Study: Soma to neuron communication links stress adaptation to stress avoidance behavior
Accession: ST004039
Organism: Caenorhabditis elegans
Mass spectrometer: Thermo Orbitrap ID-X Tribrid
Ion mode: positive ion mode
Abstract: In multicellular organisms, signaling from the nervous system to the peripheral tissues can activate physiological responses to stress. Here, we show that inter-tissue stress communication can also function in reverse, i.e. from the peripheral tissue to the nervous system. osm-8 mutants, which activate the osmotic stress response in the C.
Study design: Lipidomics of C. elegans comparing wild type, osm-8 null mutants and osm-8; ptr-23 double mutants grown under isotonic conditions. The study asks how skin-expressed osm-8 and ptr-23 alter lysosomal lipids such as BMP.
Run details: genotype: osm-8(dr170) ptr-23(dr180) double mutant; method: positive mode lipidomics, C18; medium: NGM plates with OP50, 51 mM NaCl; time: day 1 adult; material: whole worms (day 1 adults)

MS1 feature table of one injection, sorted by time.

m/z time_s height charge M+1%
607.566 1102 4.1e5 - -
706.632 1102 3.6e5 - -
624.593 1102 3.5e5 - -
725.569 1102 2.6e5 - -
790.692 1102 2.0e5 - -
824.696 1102 1.9e5 - -
719.580 1102 1.9e5 - -
829.716 1104 1.2e6 1 54
864.690 1104 3.7e5 - -
761.641 1104 2.0e5 - -
920.710 1104 1.8e5 1 74
828.648 1107 2.5e5 1 56
710.629 1108 5.8e5 1 47
874.733 1108 4.7e5 1 53
744.613 1108 2.7e5 - -
687.553 1108 1.7e5 - -
682.598 1110 1.1e6 1 46
567.571 1110 5.5e5 - -
656.583 1110 2.3e5 - -
666.603 1111 2.9e5 - -
624.593 1113 3.4e5 - -
891.752 1113 3.0e5 1 60
720.614 1114 1.2e6 1 52
688.621 1114 1.0e6 1 45
746.629 1114 7.1e5 1 41
812.655 1114 5.2e5 1 50
711.697 1114 5.2e5 - -
878.663 1114 3.7e5 1 51
840.687 1114 2.9e5 1 58
699.553 1116 1.0e6 1 46
764.676 1116 8.0e5 1 47
735.624 1116 3.4e5 - -
618.618 1116 3.3e5 - -
778.692 1116 3.0e5 - -
758.629 1116 2.6e5 - -
774.660 1116 1.9e5 - -
770.630 1116 1.9e5 - -
858.694 1116 1.9e5 - -
826.749 1117 1.5e6 1 59
856.723 1117 9.9e5 1 48
797.697 1117 9.8e5 - -
761.626 1117 7.5e5 1 47
840.765 1117 5.7e5 1 65
698.665 1119 1.8e6 1 46
624.629 1120 1.1e6 1 51
843.731 1120 4.4e5 1 52
710.630 1120 2.6e5 - -
654.640 1122 9.5e5 1 44
872.676 1123 6.6e5 1 68
839.688 1123 2.7e5 - -
688.621 1125 1.5e6 1 49
618.618 1125 1.4e6 1 51
658.611 1125 9.8e5 1 45
723.734 1125 9.0e5 1 54
711.697 1125 6.8e5 1 51
753.744 1125 4.6e5 - -
681.687 1125 4.1e5 - -
694.682 1125 3.9e5 - -
669.659 1125 2.4e5 - -
936.707 1126 4.3e5 1 75
816.648 1126 3.6e5 1 61
831.731 1126 2.0e5 1 50
621.582 1126 1.8e5 - -
756.671 1128 6.5e5 - -
784.702 1128 5.0e5 - -
720.647 1128 4.6e5 - -
670.598 1128 4.3e5 - -
784.645 1128 2.9e5 1 49
713.569 1129 9.3e5 1 50
778.692 1129 7.5e5 1 53
1030.783 1129 7.1e5 1 65
749.640 1129 6.1e5 1 40
792.707 1129 3.2e5 - -
654.603 1129 2.1e5 - -
892.679 1129 1.9e5 - -
682.598 1131 1.2e6 1 44
1004.767 1131 3.5e5 1 74
711.632 1131 2.3e5 - -
721.617 1131 1.9e5 - -
748.645 1131 1.8e5 - -
698.645 1132 1.4e6 1 51
726.676 1132 6.9e5 1 56
860.676 1132 4.3e5 1 60
888.747 1132 2.8e5 - -
769.726 1132 2.3e5 - -
740.674 1132 1.7e5 - -
639.603 1134 1.3e6 1 36
603.532 1134 1.2e6 - -
682.671 1134 7.1e5 1 55
624.592 1134 6.2e5 - -
810.660 1134 2.5e5 1 47
640.624 1134 1.7e5 - -
638.644 1136 5.2e5 - -
772.645 1136 5.0e5 1 45
638.608 1136 2.5e5 - -
886.692 1137 1.3e6 1 59
914.723 1137 4.5e5 - -
800.676 1137 2.2e5 1 73
798.718 1139 4.2e5 - -
662.644 1140 1.3e6 1 46
650.645 1140 1.1e6 1 49
762.661 1140 7.1e5 1 54
702.637 1140 6.5e5 - -
848.676 1140 3.5e5 1 49
804.707 1140 1.8e5 1 49
990.754 1142 1.1e6 1 71
830.663 1142 2.3e5 1 53
825.687 1143 1.9e6 1 72
750.660 1143 1.6e6 1 53
712.681 1143 1.3e6 1 49
700.624 1143 6.6e5 1 52
838.682 1143 6.0e5 1 59
1018.783 1143 5.7e5 1 59
609.582 1143 5.5e5 - -
792.707 1143 4.3e5 1 70
727.584 1143 3.6e5 - -
668.619 1143 2.2e5 - -
386.254 1143 1.9e5 - -
802.610 1145 4.9e5 1 66
739.585 1145 2.4e5 1 45
753.696 1146 5.3e5 - -
798.754 1146 4.3e5 1 65
688.624 1146 3.8e5 - -
770.723 1146 3.6e5 - -
766.692 1146 3.6e5 - -
912.707 1146 3.5e5 1 66
701.569 1146 3.0e5 - -
784.644 1146 2.8e5 - -
794.608 1146 2.1e5 1 65
737.639 1146 1.9e5 - -
724.645 1148 1.2e6 1 43
642.603 1148 9.3e5 1 38
874.691 1148 6.8e5 1 62
647.558 1148 4.6e5 - -
628.587 1149 9.2e5 1 45
702.637 1149 9.0e5 1 55
812.654 1149 6.3e5 1 62
725.713 1149 4.7e5 - -
864.765 1149 3.3e5 - -
767.760 1149 3.2e5 - -
810.660 1149 3.1e5 - -
670.635 1149 2.2e5 - -
836.676 1149 2.2e5 1 63
650.645 1151 1.6e6 1 46
760.645 1151 6.8e5 1 52
674.645 1151 3.1e5 - -
683.676 1151 2.7e5 - -
596.598 1151 2.2e5 - -
672.626 1151 2.0e5 - -
874.749 1151 1.7e5 1 62
712.681 1152 1.5e6 1 51
626.608 1152 4.9e5 - -
856.679 1152 3.5e5 1 66
926.781 1152 1.9e5 - -
862.692 1154 6.7e5 1 66
782.645 1154 2.4e5 - -
727.585 1155 4.0e5 1 44
938.723 1157 1.8e6 1 64
966.751 1157 5.6e5 1 66
943.679 1157 1.9e5 - -
753.600 1158 6.2e5 1 38
789.672 1158 3.8e5 - -
818.723 1158 3.8e5 1 62
900.765 1158 2.5e5 1 56
710.629 1160 1.3e6 1 53
784.718 1160 1.1e6 1 62
755.666 1160 8.2e5 - -
798.660 1160 5.6e5 1 53
812.676 1160 3.5e5 1 53
739.663 1160 2.7e5 - -
719.595 1161 7.2e5 1 49
992.770 1161 5.2e5 1 67
798.734 1161 3.6e5 1 70
698.631 1161 2.6e5 - -
824.676 1163 9.6e5 1 60
676.660 1163 8.9e5 1 48
812.733 1163 5.1e5 - -
784.701 1163 4.0e5 - -
852.707 1163 3.5e5 1 66
862.749 1163 2.7e5 1 61
723.633 1164 1.8e6 - -
890.780 1164 8.6e5 1 65
928.738 1164 7.6e5 1 60
792.707 1164 4.9e5 1 51
1008.799 1164 4.2e5 1 76
926.723 1164 3.9e5 1 70
918.811 1164 3.3e5 1 62
774.660 1166 1.1e6 1 54
786.661 1166 9.2e5 1 44
662.645 1166 6.2e5 1 41
700.660 1166 5.1e5 - -
928.797 1166 2.8e5 1 82
732.722 1166 2.5e5 - -
982.783 1166 2.3e5 1 72
690.676 1166 2.1e5 - -
848.733 1166 1.6e5 - -
896.749 1167 1.3e6 1 71
652.660 1167 8.1e5 - -
868.717 1167 7.8e5 1 70
432.295 1167 4.7e5 - -
392.264 1167 4.0e5 - -
406.280 1167 3.6e5 - -
855.707 1167 3.5e5 - -
915.783 1167 2.9e5 - -
358.259 1167 2.4e5 - -
502.337 1167 2.2e5 - -
362.254 1167 2.0e5 - -
490.301 1167 1.9e5 - -
504.317 1167 1.8e5 - -
416.264 1167 1.7e5 - -
372.238 1167 1.7e5 - -
834.718 1167 1.6e5 - -
1032.799 1169 9.5e5 1 77
850.691 1169 6.9e5 1 57
664.624 1169 4.6e5 - -
914.780 1169 3.0e5 - -
692.655 1169 2.1e5 - -
964.739 1171 1.6e6 1 77
664.660 1172 1.1e6 1 51
844.678 1172 2.4e5 1 49
751.764 1172 1.7e5 - -
726.697 1174 1.3e6 1 53
812.676 1175 1.3e6 1 60
904.796 1175 6.6e5 1 63
753.600 1175 3.1e5 - -
698.629 1175 2.5e5 - -
702.639 1175 2.1e5 - -
850.749 1175 1.8e5 1 55
690.639 1177 1.7e6 1 55
765.680 1177 9.6e5 1 23
806.723 1177 4.5e5 1 58
650.645 1177 4.4e5 - -
741.600 1177 4.2e5 1 56
720.723 1177 2.6e5 - -
879.784 1177 2.6e5 - -
919.678 1177 1.8e5 - -
726.676 1178 1.2e6 - -
752.676 1178 1.1e6 1 48
718.671 1178 8.4e5 1 55
760.718 1178 5.3e5 - -
888.765 1178 4.6e5 1 60
794.723 1178 4.0e5 - -
729.600 1178 2.3e5 - -
876.707 1180 1.8e6 1 68
704.691 1181 1.7e6 1 55
968.770 1181 1.5e6 1 60
626.608 1181 1.0e6 1 40
717.687 1181 6.3e5 - -
996.799 1181 5.7e5 1 74
945.694 1181 4.2e5 - -
681.615 1181 3.3e5 - -
746.738 1183 1.4e6 1 57
654.640 1183 7.7e5 - -
696.686 1183 7.0e5 1 51
609.582 1183 6.6e5 1 36
760.754 1183 5.7e5 1 64
858.694 1183 5.3e5 1 58
659.634 1183 4.4e5 - -
684.614 1183 2.0e5 - -
926.781 1183 1.9e5 1 69
678.676 1184 5.9e5 1 49
864.764 1184 2.8e5 - -
832.739 1186 1.8e6 1 63
767.616 1186 1.4e6 1 64
812.676 1186 1.2e6 - -
902.780 1186 8.2e5 1 74
892.796 1186 6.5e5 1 53
728.655 1186 5.9e5 - -
876.765 1186 4.6e5 1 67
804.690 1186 4.5e5 - -
930.812 1186 3.8e5 1 77
652.624 1186 3.5e5 1 41
866.780 1186 3.4e5 - -
944.755 1186 1.6e5 - -
831.647 1186 1.6e5 1 62
838.691 1187 1.8e6 1 72
930.754 1187 1.3e6 1 83
1010.814 1187 1.2e6 1 61
666.676 1187 6.9e5 1 50
1016.803 1187 6.5e5 - -
907.678 1187 4.7e5 1 64
994.786 1187 3.9e5 1 77
712.645 1187 3.6e5 1 44
1022.814 1187 2.2e5 1 52
1111.934 1187 2.1e5 1 67
716.655 1189 1.7e6 1 51
864.707 1189 1.4e6 1 61
744.686 1189 6.4e5 1 49
786.733 1189 4.6e5 1 55
808.739 1189 2.8e5 - -
1097.919 1189 2.6e5 1 73
757.684 1189 2.1e5 - -
942.811 1189 2.0e5 1 82
635.597 1189 1.8e5 - -
895.678 1189 1.7e5 - -
706.671 1190 8.5e5 1 49
748.717 1190 6.8e5 1 51
984.799 1190 6.4e5 1 74
661.613 1190 3.2e5 - -
858.754 1190 3.1e5 1 44
762.732 1190 3.1e5 1 61
793.631 1190 2.4e5 1 60
683.595 1190 2.3e5 - -
940.796 1190 1.9e5 1 66
755.615 1192 1.0e6 1 47
702.676 1192 5.8e5 1 45
772.754 1192 3.3e5 - -
730.707 1192 2.2e5 - -
872.709 1192 1.8e5 - -
786.769 1192 1.7e5 - -
820.739 1193 1.4e6 1 57
656.619 1193 6.0e5 - -
916.796 1193 5.1e5 - -
432.332 1193 2.2e5 - -
781.631 1195 1.4e6 1 53
918.811 1195 9.4e5 1 54
861.773 1195 7.0e5 - -
890.780 1195 6.7e5 1 57
818.703 1195 5.2e5 - -
946.843 1195 3.3e5 1 64
956.827 1195 2.1e5 - -
921.693 1195 2.0e5 - -
424.363 1195 1.8e5 - -
857.663 1196 2.1e5 - -
736.718 1198 1.5e6 1 55
770.702 1198 1.1e6 - -
649.613 1198 9.7e5 - -
998.815 1198 8.4e5 1 67
954.754 1198 6.9e5 1 61
872.770 1198 5.5e5 - -
726.661 1198 3.9e5 - -
624.629 1198 3.2e5 1 61
680.691 1198 3.1e5 - -
808.650 1198 2.6e5 - -
819.647 1198 2.1e5 1 52
704.655 1198 2.1e5 1 45
640.624 1199 3.5e5 - -
807.647 1199 3.0e5 - -
710.702 1199 2.9e5 - -
948.800 1199 2.7e5 1 55
908.758 1199 2.6e5 - -
844.726 1199 2.3e5 - -
809.742 1199 2.2e5 - -
883.678 1199 1.9e5 1 80
885.773 1199 1.8e5 - -
664.660 1201 1.9e6 1 52
734.738 1201 1.5e6 1 53
834.754 1201 1.3e6 1 62
692.691 1201 9.7e5 1 41
647.634 1201 6.3e5 1 52
865.768 1201 2.0e5 - -
444.295 1201 2.0e5 - -
690.676 1202 1.2e6 1 50
697.610 1202 1.2e6 - -
769.631 1202 6.2e5 1 62
794.714 1202 5.7e5 - -
760.754 1202 4.7e5 1 65
728.691 1202 3.7e5 - -
774.769 1202 3.1e5 - -
718.706 1202 2.9e5 - -
695.666 1202 2.2e5 - -
906.811 1204 7.0e5 1 79
932.827 1204 6.0e5 1 64
947.710 1204 4.8e5 1 86
878.780 1204 4.4e5 1 53
983.782 1204 4.4e5 - -
917.799 1204 3.5e5 - -
944.827 1204 2.9e5 1 62
870.745 1204 2.2e5 - -
960.858 1204 2.1e5 - -
845.663 1204 2.1e5 1 66
781.631 1205 9.2e5 1 57
1024.830 1205 6.4e5 1 64
880.794 1205 3.1e5 - -
1018.819 1205 2.5e5 - -
871.678 1205 2.2e5 - -
963.820 1205 2.1e5 - -
968.770 1207 1.3e6 1 81
726.660 1207 5.3e5 - -
899.789 1207 3.3e5 - -
896.758 1207 2.3e5 - -
897.694 1207 2.2e5 1 41
718.670 1208 1.7e6 1 63
719.702 1208 1.1e6 - -
666.639 1208 9.0e5 - -
822.754 1208 8.7e5 1 49
654.639 1208 8.6e5 1 43
637.613 1208 7.1e5 - -
724.717 1208 6.6e5 - -
788.749 1208 6.1e5 1 73
746.702 1208 5.6e5 1 52
909.693 1208 3.6e5 1 68
802.764 1208 3.4e5 1 57
975.819 1208 2.6e5 - -
757.631 1208 2.4e5 - -
833.662 1208 2.3e5 - -
834.719 1208 1.6e5 - -
994.819 1210 7.2e5 1 81
920.826 1210 5.3e5 1 65
988.832 1210 4.4e5 1 71
